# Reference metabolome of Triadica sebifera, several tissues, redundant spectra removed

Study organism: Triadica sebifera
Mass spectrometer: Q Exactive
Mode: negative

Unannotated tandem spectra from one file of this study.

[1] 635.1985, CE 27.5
| m/z | rel. int. |
|---|---|
| 59.0126 | 4 |
| 71.0126 | 4 |
| 96.9589 | 5 |
| 107.0127 | 4 |
| 123.0078 | 11 |
| 125.0235 | 18 |
| 139.0029 | 3 |
| 140.0108 | 4 |
| 151.0028 | 8 |
| 168.0055 | 4 |
| 169.0134 | 27 |
| 211.0241 | 9 |
| 271.0464 | 9 |
| 300.9989 | 8 |
| 483.1872 | 100 |
| 484.1905 | 12 |
| 635.1998 | 9 |

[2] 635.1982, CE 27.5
| m/z | rel. int. |
|---|---|
| 59.0125 | 4 |
| 71.0126 | 4 |
| 83.0126 | 2 |
| 95.0124 | 3 |
| 101.0231 | 3 |
| 107.0127 | 11 |
| 111.0076 | 6 |
| 123.0076 | 22 |
| 124.0155 | 4 |
| 125.0234 | 42 |
| 136.9872 | 3 |
| 139.0024 | 7 |
| 140.0107 | 8 |
| 141.0183 | 4 |
| 151.0027 | 14 |
| 168.0056 | 12 |
| 169.0134 | 47 |
| 465.1780 | 5 |
| 483.1872 | 80 |
| 484.1912 | 9 |
| 635.1983 | 100 |

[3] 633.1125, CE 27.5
| m/z | rel. int. |
|---|---|
| 96.9590 | 10 |
| 123.0078 | 6 |
| 125.0236 | 14 |
| 161.0234 | 5 |
| 169.0136 | 21 |
| 211.0244 | 12 |
| 216.0054 | 6 |
| 217.0133 | 8 |
| 243.9999 | 5 |
| 245.0090 | 8 |
| 259.9964 | 9 |
| 261.0039 | 12 |
| 270.9883 | 12 |
| 271.0460 | 17 |
| 286.9837 | 8 |
| 298.9832 | 6 |
| 299.9912 | 96 |
| 300.9972 | 100 |
| 301.9973 | 26 |
| 445.0407 | 6 |
| 481.1720 | 29 |
| 600.1142 | 5 |

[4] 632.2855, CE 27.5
| m/z | rel. int. |
|---|---|
| 58.0284 | 7 |
| 59.0124 | 4 |
| 71.0125 | 4 |
| 74.0235 | 13 |
| 99.0553 | 11 |
| 125.0234 | 8 |
| 128.0343 | 30 |
| 135.0555 | 4 |
| 143.0453 | 45 |
| 146.0449 | 4 |
| 160.0065 | 11 |
| 160.0392 | 5 |
| 167.0450 | 4 |
| 169.0133 | 10 |
| 179.0455 | 8 |
| 210.0876 | 8 |
| 254.0777 | 11 |
| 272.0887 | 20 |
| 288.0654 | 7 |
| 300.9991 | 9 |
| 306.0767 | 100 |
| 307.0805 | 5 |

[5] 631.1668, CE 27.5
| m/z | rel. int. |
|---|---|
| 299.9911 | 100 |
| 300.9952 | 8 |

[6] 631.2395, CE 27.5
| m/z | rel. int. |
|---|---|
| 59.0124 | 3 |
| 71.0125 | 3 |
| 95.0126 | 5 |
| 107.0126 | 4 |
| 111.0079 | 7 |
| 123.0077 | 23 |
| 124.0158 | 10 |
| 125.0234 | 45 |
| 127.0025 | 3 |
| 136.9870 | 7 |
| 139.0028 | 12 |
| 140.0104 | 15 |
| 166.9976 | 9 |
| 168.0056 | 27 |
| 169.0134 | 49 |
| 199.0965 | 3 |
| 211.1335 | 4 |
| 335.1125 | 7 |
| 461.2173 | 7 |
| 479.2290 | 37 |
| 480.2330 | 4 |
| 631.2391 | 100 |

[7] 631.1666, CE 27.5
| m/z | rel. int. |
|---|---|
| 299.9911 | 100 |
| 300.9954 | 9 |

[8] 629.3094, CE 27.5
| m/z | rel. int. |
|---|---|
| 65.0383 | 4 |
| 71.0126 | 3 |
| 93.0698 | 12 |
| 121.0284 | 8 |
| 121.1012 | 83 |
| 122.1044 | 4 |
| 137.0599 | 29 |
| 147.0421 | 3 |
| 155.0705 | 35 |
| 163.0754 | 6 |
| 165.0525 | 37 |
| 165.0912 | 100 |
| 166.0945 | 5 |
| 177.0525 | 42 |
| 209.0424 | 36 |
| 215.0321 | 12 |
| 221.0425 | 17 |
| 259.0947 | 6 |
| 325.1418 | 44 |
| 326.1456 | 6 |
| 491.2393 | 4 |
| 629.3040 | 12 |

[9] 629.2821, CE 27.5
| m/z | rel. int. |
|---|---|
| 57.0334 | 5 |
| 59.0125 | 50 |
| 71.0126 | 52 |
| 73.0284 | 9 |
| 83.0125 | 6 |
| 85.0283 | 20 |
| 89.0232 | 35 |
| 95.0125 | 6 |
| 101.0233 | 33 |
| 109.0647 | 7 |
| 111.0806 | 10 |
| 113.0234 | 27 |
| 119.0340 | 16 |
| 125.0233 | 9 |
| 155.0705 | 100 |
| 161.0447 | 6 |
| 169.0136 | 7 |
| 300.9982 | 9 |
| 311.1501 | 10 |
| 329.1605 | 64 |
| 330.1633 | 6 |
| 491.2145 | 5 |

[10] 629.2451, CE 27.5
| m/z | rel. int. |
|---|---|
| 59.0125 | 100 |
| 87.0074 | 7 |
| 95.0126 | 5 |
| 107.0127 | 8 |
| 115.0024 | 8 |
| 123.0074 | 6 |
| 125.0234 | 41 |
| 137.0237 | 5 |
| 165.0185 | 33 |
| 169.0135 | 53 |
| 175.0243 | 13 |
| 179.0338 | 8 |
| 180.0420 | 25 |
| 195.0656 | 43 |
| 210.0533 | 5 |
| 225.0764 | 58 |
| 275.0201 | 7 |
| 299.9909 | 7 |
| 300.9989 | 47 |
| 359.1497 | 14 |
| 407.1717 | 20 |
| 467.0363 | 9 |

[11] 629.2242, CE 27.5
| m/z | rel. int. |
|---|---|
| 59.0124 | 4 |
| 95.0125 | 6 |
| 107.0127 | 7 |
| 111.0077 | 8 |
| 116.9275 | 6 |
| 123.0077 | 26 |
| 124.0156 | 9 |
| 125.0234 | 54 |
| 136.9872 | 5 |
| 139.0026 | 11 |
| 140.0104 | 15 |
| 166.9977 | 11 |
| 168.0055 | 28 |
| 169.0134 | 61 |
| 171.1016 | 5 |
| 199.0971 | 13 |
| 211.1332 | 16 |
| 335.1142 | 13 |
| 459.2031 | 6 |
| 477.2132 | 44 |
| 478.2161 | 6 |
| 629.2238 | 100 |

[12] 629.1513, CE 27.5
| m/z | rel. int. |
|---|---|
| 269.9805 | 34 |
| 270.9852 | 3 |
| 285.0039 | 18 |
| 297.9754 | 62 |
| 298.9796 | 5 |
| 312.9989 | 100 |
| 314.0029 | 10 |
| 328.0223 | 57 |
| 329.0263 | 6 |
| 614.1282 | 5 |
| 629.1509 | 62 |
